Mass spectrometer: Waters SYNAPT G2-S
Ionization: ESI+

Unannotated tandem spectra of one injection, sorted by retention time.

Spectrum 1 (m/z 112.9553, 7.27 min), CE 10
- STRONG, >33%: 63.5821	69.8008	71.4180	76.3000	61.2855	65.6418	75.6206

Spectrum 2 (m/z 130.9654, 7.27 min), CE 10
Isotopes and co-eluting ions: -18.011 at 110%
- STRONG, >33%: 115.9645	126.9563	74.0696	72.8845	94.1250

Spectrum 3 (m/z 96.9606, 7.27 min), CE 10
- STRONG, >33%: 68.4212	64.9108	67.7055	76.0546

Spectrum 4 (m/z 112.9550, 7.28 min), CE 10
- STRONG, >33%: 69.1310	58.8089	65.1460	77.3329	109.8864	55.9952	96.3945	105.4092

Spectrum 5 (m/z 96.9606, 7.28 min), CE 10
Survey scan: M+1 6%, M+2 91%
- STRONG, >33%: 76.7844	61.0463	67.4959	55.5626

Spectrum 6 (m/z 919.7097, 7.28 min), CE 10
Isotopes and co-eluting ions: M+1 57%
- STRONG, >33%: 919.7135	679.0189	358.9710	766.5988	567.2388
- MEDIUM, 8-33%: 757.2745	834.8329	822.4763	880.7477	261.2911	904.0566	552.6846	243.0026	575.5011	677.9249	93.9586	904.1656

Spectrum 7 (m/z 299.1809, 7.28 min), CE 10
- STRONG, >33%: 204.1587	299.1781	254.2036	256.8866	72.8830
- MEDIUM, 8-33%: 129.0769	261.3190

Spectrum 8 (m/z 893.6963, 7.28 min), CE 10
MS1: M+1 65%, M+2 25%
- STRONG, >33%: 893.6954
- MEDIUM, 8-33%: 347.2552	757.1661	531.0204	670.9197	331.9557	372.0768	501.4647	135.0882	558.9962	653.0699	777.1413

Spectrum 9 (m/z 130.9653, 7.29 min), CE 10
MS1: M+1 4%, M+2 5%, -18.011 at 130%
- STRONG, >33%: 56.2327	61.5797	125.6866	77.9666	79.1035

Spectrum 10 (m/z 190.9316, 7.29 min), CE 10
- STRONG, >33%: 122.8970	99.0985	68.9225	84.8930

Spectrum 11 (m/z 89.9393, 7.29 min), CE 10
- STRONG, >33%: 62.0319	59.0097	74.9967	72.9871

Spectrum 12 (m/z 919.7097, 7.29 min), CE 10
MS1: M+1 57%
- STRONG, >33%: 919.7146	864.7878
- MEDIUM, 8-33%: 197.1258	672.9671	50.9605	100.9878	186.1748	213.2600	508.4528	635.6189	672.5018	793.1976	59.0086	175.0592

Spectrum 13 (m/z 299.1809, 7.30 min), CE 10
- STRONG, >33%: 144.1222
- MEDIUM, 8-33%: 157.8972	223.1122
- WEAK, <8%: 258.1176	203.9900

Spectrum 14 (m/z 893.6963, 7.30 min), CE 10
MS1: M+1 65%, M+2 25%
- STRONG, >33%: 98.1202
- MEDIUM, 8-33%: 893.6856
- WEAK, <8%: 760.5038	765.7751	841.7570	622.7022

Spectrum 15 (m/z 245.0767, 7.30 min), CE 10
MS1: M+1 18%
- STRONG, >33%: 221.1480	95.0485	51.0544	75.8832

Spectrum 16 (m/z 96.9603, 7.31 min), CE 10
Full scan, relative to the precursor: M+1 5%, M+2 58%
- STRONG, >33%: 63.2851	87.0229	90.2108

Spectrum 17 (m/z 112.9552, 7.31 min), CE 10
- STRONG, >33%: 78.2993	110.3323	66.6914	52.9085	87.3641	68.8983
- MEDIUM, 8-33%: 83.6352	80.5621	100.5907	96.6209	67.4471	66.5969	69.8057

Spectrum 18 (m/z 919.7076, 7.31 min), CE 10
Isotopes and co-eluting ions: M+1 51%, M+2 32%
- STRONG, >33%: 533.8432	919.6973	597.6561	794.3555	417.7415
- MEDIUM, 8-33%: 70.9927	772.0209	419.4609	561.2617	579.5525

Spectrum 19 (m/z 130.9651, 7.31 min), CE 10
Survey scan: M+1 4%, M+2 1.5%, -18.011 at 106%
- STRONG, >33%: 64.7157	66.3012	57.3888	76.7017	92.6490	127.5256	65.6116	87.5033

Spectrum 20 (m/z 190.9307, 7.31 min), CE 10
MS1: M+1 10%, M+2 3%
- STRONG, >33%: 93.0314	137.0023	156.0827	57.9249	61.9681	150.0320

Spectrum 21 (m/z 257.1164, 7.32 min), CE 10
- STRONG, >33%: 241.1144	114.0214	119.0487	136.8618

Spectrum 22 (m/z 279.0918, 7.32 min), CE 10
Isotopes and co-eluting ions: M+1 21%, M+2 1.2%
- STRONG, >33%: 201.0444	201.0370	133.9109
- MEDIUM, 8-33%: 121.0966	160.9961	175.0711	173.0468	171.0360	115.9608	139.8462	221.0116	92.8750	120.8366	217.0335	140.9416

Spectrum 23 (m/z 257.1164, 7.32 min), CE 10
- STRONG, >33%: 172.9698	198.9650	95.1036	95.9561	112.9177	128.0403

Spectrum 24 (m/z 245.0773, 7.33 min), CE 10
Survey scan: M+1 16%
- STRONG, >33%: 128.0708	230.1013	172.9648	245.0744	120.9276	171.9961	201.0419	92.9182	121.8984	232.0396

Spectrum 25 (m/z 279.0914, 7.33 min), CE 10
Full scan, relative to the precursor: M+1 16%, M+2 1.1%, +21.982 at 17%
- STRONG, >33%: 279.0891	209.0433	201.0435
- MEDIUM, 8-33%: 153.0699	200.8622	174.0539	187.1811	196.9130	201.0512	52.9391	223.1661	223.1971

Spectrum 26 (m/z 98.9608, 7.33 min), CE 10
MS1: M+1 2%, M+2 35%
- STRONG, >33%: 73.4865	65.5167	89.7012

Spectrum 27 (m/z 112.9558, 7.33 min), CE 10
- STRONG, >33%: 87.1265	68.1539	86.0808
- MEDIUM, 8-33%: 70.1186	88.7807	105.5380

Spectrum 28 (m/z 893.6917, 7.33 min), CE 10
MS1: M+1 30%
- STRONG, >33%: 893.6948	772.6721
- MEDIUM, 8-33%: 53.9653	810.8112	848.9863	617.1705	785.3816	304.3674	534.9200	616.1658	853.7602	865.1710	316.7682	519.5393	686.5626	833.1448

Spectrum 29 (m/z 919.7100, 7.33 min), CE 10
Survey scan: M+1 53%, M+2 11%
- STRONG, >33%: 919.7056	840.6746
- MEDIUM, 8-33%: 516.9531	893.6861	865.3338	627.3475	812.7939	460.9996	638.0900	654.6451	658.9257	735.2928	846.5134	50.9030	58.0655	238.9463	391.0623	454.3723	537.7410	751.0900

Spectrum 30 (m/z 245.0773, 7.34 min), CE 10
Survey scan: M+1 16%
- STRONG, >33%: 97.9275	192.2343	220.2715	79.9904	161.1636	228.7985

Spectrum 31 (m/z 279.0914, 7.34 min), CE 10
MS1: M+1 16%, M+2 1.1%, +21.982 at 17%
- STRONG, >33%: 201.0450	120.9663	240.8870	199.8630	217.0963	57.0662	103.0994	151.9215	179.9424	265.1419
- MEDIUM, 8-33%: 279.0918

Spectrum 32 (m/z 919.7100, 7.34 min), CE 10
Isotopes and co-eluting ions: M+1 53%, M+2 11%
- STRONG, >33%: 919.7076	306.9134
- MEDIUM, 8-33%: 897.7059	313.7222	379.7852	56.0449	367.7699	774.9191	774.9506	119.1549	569.5083	644.0760	688.6945

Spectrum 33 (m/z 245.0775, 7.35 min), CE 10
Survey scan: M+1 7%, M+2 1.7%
- STRONG, >33%: 200.9874	228.0760	130.9053
- MEDIUM, 8-33%: 238.0910	80.8762	238.0772

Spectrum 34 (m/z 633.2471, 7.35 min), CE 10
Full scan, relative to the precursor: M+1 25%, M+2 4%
- STRONG, >33%: 633.2533	281.9173
- MEDIUM, 8-33%: 245.0609	489.8541	454.9945	510.9920	234.1709	329.9519	615.8896	419.6913	444.7321

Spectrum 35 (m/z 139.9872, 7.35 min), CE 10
- STRONG, >33%: 88.4020	56.0017	136.0550	136.6322	90.5831	137.2776

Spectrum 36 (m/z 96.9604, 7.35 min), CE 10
- STRONG, >33%: 80.9706	83.0267	86.9991	91.9915

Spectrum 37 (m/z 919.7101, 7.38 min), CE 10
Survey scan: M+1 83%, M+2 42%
- STRONG, >33%: 851.9571	134.0563	919.7204	129.1456	815.5917	250.0309	312.1873	509.3929	767.8329	837.7595

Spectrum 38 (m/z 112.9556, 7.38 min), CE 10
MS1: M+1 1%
- STRONG, >33%: 66.9003	67.9845	109.7937

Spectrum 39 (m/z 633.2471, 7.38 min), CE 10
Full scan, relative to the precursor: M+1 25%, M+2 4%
- STRONG, >33%: 633.2549
- MEDIUM, 8-33%: 131.9543	343.3549	601.3798	313.2676	505.2729	584.0967

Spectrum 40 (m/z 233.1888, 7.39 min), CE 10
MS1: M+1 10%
- STRONG, >33%: 233.1923	79.8822	151.0805	175.8009	175.1124
- MEDIUM, 8-33%: 201.1252	70.9387	216.1314	190.0289	185.2249	217.1576

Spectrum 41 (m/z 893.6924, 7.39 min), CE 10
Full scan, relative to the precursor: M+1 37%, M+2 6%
- STRONG, >33%: 893.6954
- MEDIUM, 8-33%: 385.0889	544.7292	543.9146	500.5583	128.9520	655.4734	117.8904	297.9130	514.4958	615.1949	675.3083

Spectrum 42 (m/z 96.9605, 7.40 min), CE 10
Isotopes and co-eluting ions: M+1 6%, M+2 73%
- STRONG, >33%: 73.6890	93.5629

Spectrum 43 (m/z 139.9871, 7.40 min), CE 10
- STRONG, >33%: 98.9604	96.0783	90.3602	53.3852	89.1560	109.7179	110.1253	127.2201	76.3579

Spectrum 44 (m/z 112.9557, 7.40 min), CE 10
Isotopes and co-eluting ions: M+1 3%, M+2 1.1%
- STRONG, >33%: 93.1167	103.5952	76.0778	85.5891	61.7166	68.5298	71.6000

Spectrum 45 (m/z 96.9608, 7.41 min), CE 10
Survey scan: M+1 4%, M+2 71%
- STRONG, >33%: 53.7826	80.6256	67.1045	79.9571	52.2789	55.5089	58.4434

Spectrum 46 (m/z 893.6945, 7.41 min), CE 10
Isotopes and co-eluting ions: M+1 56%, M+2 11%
- STRONG, >33%: 893.6874	280.1114	411.3345	772.7549
- MEDIUM, 8-33%: 637.6707	841.2818	597.4800	806.2751	134.9586	615.8565	415.1638	602.7047	629.4568	741.3382	54.9859	75.8778	109.9495	111.9703	211.8496	383.9789	510.2810	635.6339

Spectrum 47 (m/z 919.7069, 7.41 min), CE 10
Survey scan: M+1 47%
- STRONG, >33%: 919.7067	326.2256
- MEDIUM, 8-33%: 568.4834	292.2518	623.4539	838.3036	534.8588	553.1169	894.8704	405.1349	123.8684	282.0752	327.2886	353.9695	359.8168	421.3685	474.3801	701.2946	785.9187	813.6520	854.0364
- WEAK, <8%: 417.1391

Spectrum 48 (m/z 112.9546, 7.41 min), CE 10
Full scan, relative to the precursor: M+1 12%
- STRONG, >33%: 52.0839	56.8066	54.9397	61.7424	91.6262	92.0702

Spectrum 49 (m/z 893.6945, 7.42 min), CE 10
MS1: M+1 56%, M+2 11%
- STRONG, >33%: 221.2135
- MEDIUM, 8-33%: 893.6956	890.4188	773.1743
- WEAK, <8%: 756.5193	765.0996	68.8928	421.9420	426.9579	605.9243	60.0312	99.0549	121.0025	171.0518	572.5532	612.9339	680.6260	747.6381	890.1386

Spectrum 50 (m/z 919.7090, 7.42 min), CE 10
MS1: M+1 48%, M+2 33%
- STRONG, >33%: 919.7105
- MEDIUM, 8-33%: 398.0669	919.6953	709.2870	793.7927	592.2803	788.5152	896.5659	624.2911	340.9658	67.0292	695.9366	791.4556	195.1029	413.6903	591.2671	62.0441	97.0965	336.4103	683.8616	54.0242	413.0115

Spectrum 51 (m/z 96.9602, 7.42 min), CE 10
- STRONG, >33%: 54.0990	57.7728	73.0366

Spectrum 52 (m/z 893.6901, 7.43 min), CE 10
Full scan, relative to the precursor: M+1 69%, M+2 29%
- STRONG, >33%: 893.6805	619.5291	90.9995	750.3465	774.4998
- MEDIUM, 8-33%: 50.0522	528.4944	639.1339	318.8557	368.2297	505.4496	731.4403

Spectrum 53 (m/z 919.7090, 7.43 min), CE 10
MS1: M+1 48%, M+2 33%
- STRONG, >33%: 399.4893	919.6971	577.8052	919.7166	570.5572	440.4611	770.7273
- MEDIUM, 8-33%: 914.2202	438.0927	822.5938	560.0312	835.7929	918.1776	472.0095	313.1296	395.9780	406.4426	859.4161	913.5073	590.7335

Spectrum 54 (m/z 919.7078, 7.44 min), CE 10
- STRONG, >33%: 108.0399
- MEDIUM, 8-33%: 919.7120
- WEAK, <8%: 108.0826	516.2498	505.9591	699.4196	223.1650	641.8147	831.3767	644.9894	493.2532	536.8787

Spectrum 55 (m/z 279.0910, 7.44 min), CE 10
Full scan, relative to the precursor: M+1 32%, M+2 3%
- STRONG, >33%: 201.0428	201.0473	279.0950	173.0497	95.8920	156.8871	152.0383	242.1172
- MEDIUM, 8-33%: 241.8828	192.0714	99.0392	142.9516	182.9683	71.0509	78.0214	80.0608	202.0477	238.0650	241.0504	80.9451

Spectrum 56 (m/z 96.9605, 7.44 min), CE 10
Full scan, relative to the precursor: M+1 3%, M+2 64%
- STRONG, >33%: 63.1927	78.4672	83.9072	60.8611	91.0747

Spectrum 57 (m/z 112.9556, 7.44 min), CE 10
- STRONG, >33%: 101.8829	54.0773	55.2008	77.4417	99.4817

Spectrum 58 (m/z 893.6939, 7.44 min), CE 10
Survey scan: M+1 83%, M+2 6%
- STRONG, >33%: 893.6942	689.1695
- MEDIUM, 8-33%: 357.3912	569.7117	613.3826	746.8048	736.6663	430.2334	60.9381	321.1942	375.7201	401.2916	401.9583	573.9344	74.8756	739.3641

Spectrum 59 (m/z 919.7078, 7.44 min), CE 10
- STRONG, >33%: 162.8239
- MEDIUM, 8-33%: 919.7098	678.4609	715.6371
- WEAK, <8%: 566.6738	335.8636	762.6729	886.6664	437.2254	476.0729	722.7245	65.9938	162.8754	487.0664	299.7376

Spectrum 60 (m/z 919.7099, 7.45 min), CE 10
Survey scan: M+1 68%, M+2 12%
- STRONG, >33%: 919.7082	763.8687	594.7753	614.5610	743.7322
- MEDIUM, 8-33%: 793.9417	661.6711	365.1127	415.7602	566.8120	694.2225	737.5823	626.2426	76.8725	116.8864	699.3976	50.0769	125.9510	329.9928	416.7679	544.6989	330.9495

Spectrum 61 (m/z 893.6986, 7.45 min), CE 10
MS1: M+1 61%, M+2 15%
- STRONG, >33%: 893.6943
- MEDIUM, 8-33%: 343.8755	218.9861	200.8592
- WEAK, <8%: 497.0300	533.0257	696.0500	658.0226	813.8087	216.0443	482.4414	748.0476	329.9880	592.9734	729.7036	111.9861	132.8999	621.7568	404.4118	447.9550	594.1353	685.7697

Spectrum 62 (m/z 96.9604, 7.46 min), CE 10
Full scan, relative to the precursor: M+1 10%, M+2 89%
- STRONG, >33%: 56.9356	67.4443	85.7452	73.3046	75.3436	70.5453	76.2701	91.1436

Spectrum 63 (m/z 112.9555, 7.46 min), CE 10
- STRONG, >33%: 50.0986	51.8706	74.8341	90.2590
